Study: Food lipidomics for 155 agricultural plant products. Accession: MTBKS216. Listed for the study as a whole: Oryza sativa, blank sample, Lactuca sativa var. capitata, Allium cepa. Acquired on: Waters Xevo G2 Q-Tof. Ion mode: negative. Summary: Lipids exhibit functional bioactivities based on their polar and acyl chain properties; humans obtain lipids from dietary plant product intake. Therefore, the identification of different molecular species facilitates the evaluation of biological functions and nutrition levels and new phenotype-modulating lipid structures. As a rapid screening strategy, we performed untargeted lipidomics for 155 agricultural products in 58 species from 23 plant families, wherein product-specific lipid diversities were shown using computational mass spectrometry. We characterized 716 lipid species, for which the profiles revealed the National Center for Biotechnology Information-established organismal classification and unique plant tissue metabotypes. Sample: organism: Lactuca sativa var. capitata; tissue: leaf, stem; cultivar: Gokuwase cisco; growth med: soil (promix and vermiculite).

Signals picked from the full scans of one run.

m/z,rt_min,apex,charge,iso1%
821.5605,4.67,4.6e2,1,36
1555.1474,4.67,1.6e2,-,-
1001.4970,4.68,2.2e2,-,-
687.5030,4.68,2.2e2,-,-
1014.5471,4.70,5.1e2,-,-
1028.5141,4.70,4.7e2,-,-
934.4968,4.70,2.8e2,-,-
993.5254,4.71,6.4e2,-,-
991.6499,4.71,5.8e2,1,42
833.4955,4.71,2.1e2,-,-
1002.5194,4.72,6.2e2,-,-
1020.5074,4.72,6.1e2,-,-
670.5570,4.72,5.9e2,-,-
1023.5382,4.72,3.2e2,-,-
661.5342,4.72,3.0e2,-,-
1027.5290,4.72,2.3e2,-,-
1040.5254,4.72,1.9e2,-,-
195.8081,4.73,6.2e2,-,-
1001.5387,4.73,6.1e2,-,-
1035.5536,4.73,4.4e2,-,-
1037.5301,4.73,2.9e2,-,-
685.4766,4.73,2.6e2,-,-
997.5262,4.73,2.1e2,-,-
807.5767,4.73,1.5e2,-,-
1053.5946,4.73,1.4e2,-,-
794.5797,4.75,2.8e2,-,-
1085.3732,4.75,1.7e2,-,-
994.5128,4.76,6.0e2,-,-
956.5031,4.76,3.3e2,-,-
818.5590,4.76,2.9e2,-,-
952.6778,4.76,1.8e2,-,-
995.5074,4.77,6.8e2,-,-
874.6449,4.77,1.9e2,-,-
974.5146,4.77,1.8e2,-,-
768.5555,4.78,5.5e2,-,-
1010.5452,4.78,3.6e2,-,-
915.6294,4.78,2.9e2,-,-
800.5458,4.78,2.8e2,-,-
996.4891,4.80,5.6e2,-,-
817.6388,4.80,3.7e2,-,-
992.4891,4.82,4.4e2,-,-
854.5901,4.82,3.5e2,-,-
794.5516,4.84,2.9e2,-,-
669.4498,4.84,2.2e2,-,-
846.5567,4.85,6.7e2,-,-
160.8440,4.85,3.5e2,-,-
955.6414,4.85,3.2e2,-,-
844.5767,4.86,4.4e2,-,-
197.8071,4.86,4.0e2,-,-
1018.6562,4.86,3.7e2,-,-
845.5669,4.86,3.0e2,-,-
182.8380,4.86,2.9e2,-,-
939.6245,4.86,2.9e2,-,-
930.6496,4.86,2.6e2,-,-
187.9418,4.86,2.4e2,-,-
689.5710,4.86,2.2e2,-,-
742.5445,4.86,4.7e2,-,-
800.5292,4.86,3.5e2,-,-
947.5774,4.86,2.2e2,-,-
848.5738,4.86,1.9e2,-,-
801.5606,4.86,1.6e2,-,-
812.5226,4.86,3.8e2,-,-
467.4456,4.86,3.5e2,-,-
695.4497,4.86,3.4e2,-,-
914.6791,4.86,2.9e2,-,-
685.4694,4.86,2.0e2,-,-
820.5737,4.87,3.8e2,-,-
715.4957,4.87,3.5e2,-,-
144.8847,4.87,3.2e2,-,-
882.5465,4.87,2.8e2,-,-
858.6299,4.87,2.8e2,-,-
855.6197,4.87,2.1e2,-,-
182.8422,4.87,1.9e2,-,-
1008.6331,4.87,1.5e2,-,-
841.5694,4.87,5.3e2,-,-
219.8473,4.87,2.5e2,-,-
855.6039,4.87,1.8e2,-,-
827.5615,4.88,5.1e2,-,-
142.8843,4.88,3.0e2,-,-
468.4496,4.88,2.0e2,-,-
834.5899,4.88,1.7e2,-,-
828.5528,4.88,5.8e2,-,-
679.4803,4.88,3.9e2,-,-
195.8096,4.88,3.2e2,-,-
913.5833,4.88,2.1e2,-,-
686.5438,4.88,2.0e2,-,-
780.6131,4.88,1.8e2,-,-
805.5795,4.89,5.0e2,-,-
883.5514,4.89,2.1e2,-,-
831.5841,4.89,6.0e2,-,-
947.5891,4.89,4.7e2,-,-
1017.6600,4.89,3.1e2,-,-
107.0250,4.89,1.6e2,-,-
949.5330,4.89,3.7e2,-,-
824.5498,4.89,3.6e2,-,-
1003.4909,4.89,2.5e2,-,-
197.8103,4.90,6.3e2,-,-
693.4465,4.90,3.9e2,-,-
669.4487,4.90,2.7e2,-,-
816.5668,4.90,2.0e2,-,-
